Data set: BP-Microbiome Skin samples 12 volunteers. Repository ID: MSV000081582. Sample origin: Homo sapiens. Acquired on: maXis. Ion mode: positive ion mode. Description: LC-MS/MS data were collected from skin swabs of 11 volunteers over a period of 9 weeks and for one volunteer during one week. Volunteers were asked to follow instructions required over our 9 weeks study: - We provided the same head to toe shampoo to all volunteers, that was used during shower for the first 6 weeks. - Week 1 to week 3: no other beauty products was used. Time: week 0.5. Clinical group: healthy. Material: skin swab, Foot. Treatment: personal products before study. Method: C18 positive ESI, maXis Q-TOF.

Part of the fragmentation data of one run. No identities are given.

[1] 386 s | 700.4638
107.089 24
133.086 27
134.088 22
165.094 26
177.106 17
178.115 26
181.091 19
200.119 18
228.196 22
245.918 19
247.207 17
259.093 23
277.134 19
291.235 20
300.198 17
317.693 22
322.012 23
352.216 29
386.439 24
397.209 18
424.092 24
433.259 17
433.304 19
439.284 19
440.923 19
470.175 19
580.251 22
584.448 18
605.432 27
637.084 23
663.465 17
691.957 22
692.442 25
694.426 28
698.406 27
700.461 100

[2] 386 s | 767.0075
123.041 59
133.085 67
166.094 60
199.128 57
221.146 86
243.123 56
247.204 50
248.205 59
255.150 61
265.108 56
269.134 52
291.221 51
343.242 53
347.135 69
350.246 66
351.258 84
372.257 68
389.274 53
391.233 50
397.221 72
420.893 70
429.266 53
465.209 54
495.248 62
605.048 58
607.387 53
630.538 61
700.472 61
703.806 61
727.069 57
735.396 87
758.501 56
763.469 53
763.564 53
765.458 51
766.998 100

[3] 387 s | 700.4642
76.028 21
89.056 17
115.075 18
121.069 17
146.102 25
149.102 20
165.093 31
168.079 24
168.099 16
177.112 24
188.032 24
195.128 18
226.825 24
247.209 18
252.170 22
287.151 18
291.228 16
296.185 19
298.170 18
309.189 29
313.233 17
337.184 16
350.249 23
371.095 16
375.262 19
449.344 20
491.345 16
528.331 18
663.391 16
685.392 16
691.952 32
692.454 19
692.944 18
692.983 17
697.428 19
700.460 100

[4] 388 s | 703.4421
102.066 38
131.071 35
133.085 41
149.131 34
175.111 35
177.107 76
188.102 43
216.105 42
219.140 37
227.203 38
233.135 35
247.200 35
268.267 35
269.186 33
291.225 34
295.184 34
336.130 37
393.328 37
467.330 52
508.936 44
511.132 36
511.995 35
519.313 43
605.326 52
605.423 92
606.428 100
607.431 41
631.422 35
651.450 34
692.942 33
696.825 44
700.467 58
700.972 35
701.414 34
701.490 52
703.443 56

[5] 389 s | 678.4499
89.058 34
97.097 34
133.085 82
135.010 43
147.084 37
165.129 46
166.089 46
167.100 31
213.169 41
222.143 41
229.112 36
229.155 34
276.145 43
291.252 37
300.116 40
346.879 32
352.746 32
353.176 38
383.194 37
415.247 59
458.323 41
470.041 42
470.338 32
558.411 38
568.316 34
600.463 81
601.477 41
619.475 40
642.414 34
644.449 36
648.773 47
659.440 35
669.978 32
670.936 32
673.415 34
678.449 100

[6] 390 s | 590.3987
89.060 67
117.067 53
121.064 42
121.099 47
134.090 71
155.108 47
164.073 42
177.114 54
192.110 46
197.152 50
201.113 40
219.119 47
221.143 63
291.232 56
295.689 68
344.207 40
357.252 46
364.712 63
377.267 46
391.131 39
395.286 40
401.209 39
425.174 43
448.270 39
453.031 39
502.895 40
518.818 40
553.355 57
567.298 46
581.879 85
582.388 40
582.895 100
584.371 56
588.285 48
588.408 46
590.394 49

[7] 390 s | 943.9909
149.129 31
238.797 23
262.928 28
297.137 33
309.207 33
319.108 29
335.121 29
371.992 27
381.131 24
382.191 33
383.186 27
398.883 26
419.141 26
425.153 24
426.203 29
449.113 27
467.016 39
468.220 24
482.208 29
497.347 24
507.122 27
509.237 35
518.154 24
541.258 26
642.661 42
643.241 34
674.086 27
701.314 26
724.830 26
730.901 45
774.359 23
794.525 24
865.951 29
939.566 27
939.664 27
944.001 100

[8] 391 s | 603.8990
95.086 71
135.077 47
153.090 32
171.099 33
178.123 31
179.106 33
193.081 29
193.117 27
203.148 37
209.116 31
213.125 42
215.182 33
222.158 37
229.142 35
247.207 80
255.210 47
263.169 26
270.201 28
301.139 100
318.213 31
365.225 45
385.181 39
421.129 29
426.137 31
431.881 27
453.124 31
463.290 27
474.811 32
477.162 29
526.447 57
542.179 48
551.388 28
566.451 32
583.252 40
601.458 31
603.894 39

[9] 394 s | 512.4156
91.077 71
131.828 29
133.085 55
134.074 71
162.119 81
189.050 39
193.164 48
201.167 100
227.119 19
237.049 40
243.942 44
261.228 71
277.813 46
315.256 60
360.257 64
365.118 39
394.227 67
395.191 25
396.207 47
399.157 39
414.919 85
416.313 86
419.788 15
429.823 45
439.275 41
444.155 40
458.174 31
479.342 52
483.266 93
494.403 38
495.383 54
505.869 26
508.762 42
509.228 15
510.319 33

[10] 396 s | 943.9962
133.082 34
177.111 38
238.167 24
291.150 41
311.283 28
313.156 27
324.329 54
341.197 30
416.207 42
435.239 27
449.368 72
457.217 26
459.158 36
473.262 27
485.322 24
506.053 30
535.318 32
592.299 28
602.337 36
650.765 34
670.802 26
675.305 24
709.069 26
710.478 30
755.506 29
766.474 31
809.326 24
825.468 24
833.570 37
871.852 32
887.371 40
907.578 32
925.567 28
941.511 25
942.305 38
944.005 100

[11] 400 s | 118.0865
115.959 36
118.087 100

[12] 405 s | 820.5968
80.051 17
89.057 16
113.056 13
115.079 15
117.090 15
127.152 18
133.089 17
146.095 19
159.098 17
171.094 13
175.098 14
177.109 28
205.148 20
221.137 15
293.199 14
295.211 16
329.154 13
351.254 14
383.191 13
390.145 14
437.306 15
477.288 16
483.104 13
497.356 17
519.852 19
530.316 14
635.364 17
658.527 13
675.842 14
711.103 17
751.336 15
772.938 15
773.496 14
804.575 26
816.007 15
820.597 100

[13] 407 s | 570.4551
117.088 27
123.039 27
125.131 28
127.148 26
133.083 50
157.061 23
163.105 21
177.111 20
189.118 30
221.160 29
227.233 21
231.136 23
238.140 22
239.128 24
271.265 20
273.167 23
314.970 23
327.195 27
354.174 23
369.202 30
371.225 23
385.177 26
436.965 23
465.166 29
487.364 53
489.355 20
514.030 24
538.828 27
551.308 25
553.428 27
554.428 20
555.325 31
555.377 21
560.538 25
568.288 24
570.458 100

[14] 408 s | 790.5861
87.888 38
95.049 36
113.094 43
117.088 33
127.148 44
133.081 37
133.111 39
141.074 29
156.976 42
169.027 37
175.098 46
177.115 34
178.112 32
184.213 29
205.076 28
226.954 35
266.908 28
274.137 27
309.276 27
311.216 37
312.301 27
312.797 27
316.286 34
335.190 31
353.217 26
363.157 28
381.193 34
554.333 41
575.137 46
587.754 38
635.835 36
648.141 34
737.516 33
755.981 28
788.295 46
790.584 100

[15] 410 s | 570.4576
102.068 29
132.830 17
133.088 29
134.091 25
161.121 22
169.087 26
175.109 19
177.115 18
191.103 16
216.930 24
218.993 21
221.128 19
227.131 24
239.163 19
254.319 20
265.163 17
296.867 21
327.210 16
355.208 29
365.180 24
370.973 22
371.234 18
378.342 27
407.285 17
442.356 24
471.297 16
487.372 30
515.095 22
525.721 19
526.907 17
553.431 54
554.451 28
555.448 16
556.451 20
568.147 22
570.457 100

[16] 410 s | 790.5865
84.900 20
97.097 25
175.040 24
179.112 27
184.211 20
221.137 21
227.122 23
259.202 25
270.892 18
293.213 23
297.251 25
303.199 22
311.298 22
353.154 23
367.291 30
375.255 18
383.241 22
389.246 19
410.275 18
459.269 22
462.264 20
476.959 21
525.188 25
533.356 17
565.416 19
591.376 17
650.102 20
653.264 18
726.497 17
727.445 23
745.817 22
753.514 23
775.245 17
781.941 28
786.645 24
790.587 100

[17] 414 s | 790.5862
133.085 14
134.093 12
145.104 17
177.129 14
179.135 12
183.213 14
199.133 20
221.134 14
245.131 14
263.079 11
265.173 12
299.204 20
304.898 11
308.864 19
327.163 15
335.209 13
397.221 11
425.276 14
459.166 14
472.916 13
529.309 13
573.328 11
623.996 19
673.379 16
689.367 11
728.002 12
737.106 14
743.570 14
753.338 15
758.427 12
772.192 11
773.584 11
773.729 17
783.931 13
787.429 12
790.585 100

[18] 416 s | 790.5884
102.066 33
117.106 50
133.085 61
140.065 32
141.159 32
143.110 23
173.097 40
216.918 24
226.939 26
242.120 25
298.953 30
327.066 31
353.262 22
361.202 36
405.238 24
428.209 23
445.238 31
447.287 22
474.275 22
479.306 26
521.323 26
543.106 31
580.946 31
640.356 22
653.432 29
658.391 30
684.122 20
686.990 25
693.587 23
717.501 31
734.422 27
746.355 35
754.649 22
771.569 28
788.542 21
790.591 100

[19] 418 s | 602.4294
120.986 67
137.021 76
182.082 65
208.100 42
225.134 41
249.155 80
293.234 41
311.277 51
319.229 62
342.775 53
372.998 54
373.282 34
374.020 39
385.241 61
387.895 47
411.198 39
417.219 58
421.856 59
427.062 100
454.332 38
456.258 44
471.284 53
475.150 36
489.193 45
508.785 42
520.760 74
529.365 46
540.326 49
544.404 48
548.387 35
554.587 51
569.982 51
583.411 52
586.354 61
593.910 64
594.427 91

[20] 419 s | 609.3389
80.947 100
135.089 52
140.067 55
211.061 67
221.217 69
235.052 74
237.763 47
255.210 44
264.138 48
278.891 43
281.053 39
290.937 78
298.943 34
337.239 46
338.211 70
350.891 53
361.236 64
363.954 41
367.314 40
377.248 33
385.225 39
402.996 47
411.351 36
420.314 39
428.263 46
445.221 47
446.283 52
447.203 38
466.265 43
471.254 47
498.897 49
527.368 37
591.376 61
607.035 33
607.319 60
607.442 45

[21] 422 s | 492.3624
83.084 21
107.066 19
133.087 31
177.108 20
183.138 23
183.208 20
199.121 21
221.138 19
232.129 22
243.154 21
251.205 20
252.164 24
265.166 21
276.152 23
279.209 20
294.948 22
295.700 22
327.196 20
340.206 20
345.237 22
358.226 32
362.222 20
364.788 23
373.216 18
384.741 19
391.347 22
392.745 22
393.269 19
393.758 22
394.828 19
440.739 20
450.323 18
483.849 100
484.357 37
484.848 25
486.332 18

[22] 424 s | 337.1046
99.044 50
258.246 31
316.938 31
317.902 36
337.103 100

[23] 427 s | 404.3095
134.072 5
137.074 38
138.058 48
169.061 38
177.111 42
188.100 56
206.208 5
219.119 61
239.153 43
255.232 38
273.193 42
274.930 37
277.090 44
287.077 39
290.723 38
296.186 100
296.677 50
304.688 57
307.175 54
313.264 35
315.277 30
327.191 28
343.193 29
367.782 21
369.163 29
371.225 50
372.229 25
375.250 42
376.194 32
384.273 44
389.253 38
393.213 21
395.795 53
402.388 40

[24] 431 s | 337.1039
101.060 60
109.102 69
193.123 100
201.133 75
203.069 23
207.151 77
227.131 53
254.138 81
291.185 73
321.185 17
335.106 72
335.336 48

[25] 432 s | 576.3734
89.075 36
90.978 29
97.099 31
109.065 42
117.090 32
140.065 30
177.121 25
195.125 23
197.233 29
223.139 39
235.963 29
275.194 22
283.173 39
293.185 24
298.169 28
319.260 32
329.305 24
355.293 25
398.188 23
415.157 49
415.344 27
441.281 33
447.677 28
460.713 29
465.054 36
479.392 43
480.393 24
496.427 100
496.470 65
497.424 67
511.334 25
533.741 24
573.332 23
573.394 24
573.456 23
574.327 35

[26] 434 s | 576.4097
133.082 100
153.090 31
188.804 29
226.984 23
227.132 39
283.173 23
288.804 24
298.162 23
302.206 38
325.209 29
338.104 25
345.237 23
356.005 29
365.137 19
369.381 27
372.244 35
396.266 42
397.345 25
397.353 61
398.374 18
409.184 18
426.289 18
480.398 23
496.417 61
497.382 30
497.426 27
498.438 30
532.382 19
538.186 22
542.377 27
557.383 33
559.366 27
562.383 18
572.018 44
574.136 27
576.415 34

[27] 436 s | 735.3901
183.084 19
218.928 19
230.088 25
237.934 20
261.151 28
284.268 21
289.155 22
292.933 25
365.258 21
384.167 31
392.256 22
452.772 22
471.295 19
476.888 21
489.328 31
503.341 38
559.314 30
575.356 19
615.431 55
616.445 21
620.390 20
632.790 22
633.491 25
636.376 23
636.456 35
655.496 22
671.419 29
675.908 20
702.413 20
713.346 19
715.333 20
716.482 29
716.844 20
728.747 21
733.399 22
735.396 100

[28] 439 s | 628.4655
119.058 41
147.080 35
169.190 32
177.111 48
201.161 38
220.939 37
223.131 32
227.170 38
239.152 41
254.173 46
266.242 33
267.226 47
295.204 46
318.231 47
331.181 36
333.188 33
352.272 36
361.265 38
385.127 41
391.752 35
411.367 33
418.892 33
422.227 35
423.207 61
429.258 44
441.225 56
455.943 38
460.278 32
463.235 37
509.363 37
547.060 32
571.344 38
582.820 32
588.719 35
611.487 49
628.464 100

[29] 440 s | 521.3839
85.102 64
102.070 36
117.090 40
125.096 43
128.952 43
131.071 42
133.085 100
141.163 40
177.113 47
196.123 37
209.127 43
212.954 46
230.173 59
232.128 45
243.148 75
296.195 45
305.748 45
320.174 40
320.213 38
331.307 35
378.360 50
414.752 47
415.258 76
417.244 95
422.239 40
425.227 36
428.871 38
441.271 40
491.371 54
504.818 52
507.484 42
512.869 74
513.363 88
513.872 47
521.377 39
521.388 96

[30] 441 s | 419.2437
82.930 27
90.975 31
175.029 37
175.116 38
177.026 28
180.132 4
189.969 17
193.197 44
216.926 34
246.151 30
318.313 30
332.814 30
339.288 100
340.288 72
354.275 36
374.311 33
403.202 31
406.197 30
417.291 39
417.331 30

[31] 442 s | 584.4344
78.922 36
81.067 31
99.119 37
125.034 39
133.086 38
163.148 37
177.106 100
236.930 37
240.261 22
257.247 27
261.183 25
269.098 17
279.163 24
283.263 20
283.320 25
311.255 16
311.294 27
316.241 24
323.183 16
327.191 25
331.253 34
337.104 24
378.326 18
385.275 31
385.732 27
429.266 27
441.223 21
470.804 25
486.808 29
502.374 25
536.758 42
549.373 21
552.378 26
566.314 25
567.459 29
584.431 58

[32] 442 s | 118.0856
101.058 32
118.086 100

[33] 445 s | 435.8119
85.102 34
89.057 26
113.130 27
139.144 26
153.051 49
177.114 100
195.067 29
199.060 28
213.918 28
221.137 43
251.193 26
270.234 27
280.177 38
283.170 36
306.211 34
318.192 36
329.188 30
353.314 33
361.273 38
363.301 26
378.295 34
381.313 27
386.247 30
388.286 35
388.811 36
399.344 31
413.264 47
418.323 30
419.316 26
420.420 33
424.825 47
425.324 32
425.813 33
427.301 36
433.337 43
434.273 43

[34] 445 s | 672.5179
133.084 70
140.067 100
151.114 71
171.099 74
226.951 47
229.155 62
246.161 94
250.157 55
264.920 82
271.196 49
279.229 59
281.253 63
282.895 66
303.171 77
309.186 52
322.184 58
366.286 62
371.084 51
399.209 93
415.243 58
439.333 55
465.021 70
465.338 48
470.365 51
471.068 56
479.271 96
527.029 59
539.161 48
583.353 71
622.229 56
626.725 63
637.466 70
638.405 67
640.436 99
655.729 67
664.981 81

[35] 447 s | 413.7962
89.057 53
99.115 50
133.086 74
144.007 7
172.117 80
186.921 14
203.040 78
208.886 25
221.137 100
226.954 36
232.122 62
233.026 48
243.148 33
251.230 57
274.163 75
283.180 62
296.692 52
307.176 73
307.671 64
316.843 45
328.267 66
330.230 33
379.289 45
405.277 65

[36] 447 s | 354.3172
80.945 43
107.050 55
181.161 63
190.002 47
201.926 51
213.149 54
216.932 52
226.951 51
237.870 14
267.935 39
283.176 71
299.262 13
314.138 58
331.260 46
331.307 100
332.028 53
332.314 60
341.079 92
352.213 35

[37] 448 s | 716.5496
83.046 9
89.062 11
118.086 9
133.084 10
141.161 8
153.085 11
177.111 10
184.073 13
197.222 10
221.140 8
223.137 11
239.159 10
251.108 8
273.114 8
279.183 8
285.113 8
285.285 8
331.213 10
353.258 8
383.156 8
385.174 8
388.290 10
391.253 11
397.237 12
417.905 9
482.056 10
498.124 9
503.306 17
557.051 9
602.361 8
648.870 8
662.927 9
699.532 9
700.667 9
709.477 12
716.549 100

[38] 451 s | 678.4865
124.080 11
133.086 10
140.068 13
149.095 11
149.131 8
167.069 9
184.076 11
197.155 10
201.096 13
209.151 8
234.159 8
243.260 14
244.928 14
265.186 12
268.147 8
316.850 8
333.101 9
341.995 9
359.243 8
361.251 15
389.890 8
417.328 8
462.264 10
471.366 9
484.311 8
509.291 11
553.220 7
559.320 7
598.537 9
609.398 9
611.451 9
629.945 10
658.502 8
675.419 7
675.535 12
678.483 100

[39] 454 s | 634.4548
158.962 43
175.014 44
181.096 43
222.137 38
226.948 100
227.125 50
291.215 31
303.206 48
315.969 40
316.966 55
319.122 42
325.213 40
335.165 31
352.899 53
359.085 40
370.904 57
374.246 56
384.062 43
395.934 35
414.352 47
425.370 40
438.221 46
464.888 48
494.350 40
519.259 32
523.357 48
537.417 37
555.489 37
571.349 43
573.303 36
587.022 46
598.172 33
599.413 58
629.959 44
631.412 32
634.457 70

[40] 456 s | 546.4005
89.062 42
109.098 32
133.085 50
139.137 36
140.067 30
141.923 41
187.114 49
191.075 33
239.148 38
240.150 27
247.220 31
275.148 46
288.193 29
309.203 50
317.161 50
367.336 44
409.172 21
438.051 27
449.379 58
450.381 65
451.387 26
452.397 26
456.728 10
465.355 13
466.417 21
467.098 43
467.409 26
467.427 41
502.437 19
510.341 25
514.387 22
521.817 12
538.819 19
543.369 39
546.403 100
